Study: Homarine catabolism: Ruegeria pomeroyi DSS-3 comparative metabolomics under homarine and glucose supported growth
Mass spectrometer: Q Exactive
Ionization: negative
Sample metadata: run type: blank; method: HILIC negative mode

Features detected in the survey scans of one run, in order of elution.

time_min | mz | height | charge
24.15 | 140.054 | 8.1e4 | -
24.15 | 141.000 | 5.9e4 | -
24.16 | 106.016 | 1.6e5 | -
24.16 | 100.998 | 1.5e5 | -
24.16 | 61.017 | 1.0e5 | -
24.16 | 130.050 | 1.0e5 | -
24.16 | 224.067 | 9.8e4 | -
24.16 | 250.094 | 7.6e4 | -
24.16 | 121.014 | 6.2e4 | -
24.18 | 101.023 | 2.6e5 | -
24.18 | 112.022 | 1.5e5 | -
24.19 | 121.028 | 1.2e5 | -
24.19 | 61.009 | 9.6e4 | -
24.23 | 61.115 | 2.5e5 | -
24.24 | 109.022 | 1.3e5 | -
24.24 | 136.039 | 8.9e4 | -
24.24 | 124.027 | 6.1e4 | -
24.26 | 150.049 | 7.5e4 | -
24.26 | 158.071 | 6.3e4 | -
24.26 | 227.068 | 4.8e4 | -
24.27 | 206.068 | 1.5e5 | -
24.27 | 125.046 | 9.6e4 | -
24.27 | 127.998 | 7.7e4 | -
24.27 | 107.060 | 7.4e4 | -
24.27 | 169.044 | 5.4e4 | -
24.29 | 83.032 | 1.5e5 | -
24.29 | 106.016 | 1.1e5 | -
24.29 | 115.998 | 7.7e4 | -
24.29 | 226.073 | 7.4e4 | -
24.29 | 237.099 | 7.4e4 | -
24.29 | 261.074 | 6.8e4 | -
24.29 | 158.056 | 6.4e4 | -
24.29 | 135.043 | 6.1e4 | -
24.29 | 82.048 | 5.3e4 | -
24.30 | 115.050 | 2.8e5 | -
24.30 | 136.998 | 5.5e4 | -
24.30 | 291.084 | 5.2e4 | -
24.30 | 170.046 | 4.8e4 | -
24.32 | 185.082 | 9.8e4 | -
24.32 | 142.033 | 7.6e4 | -
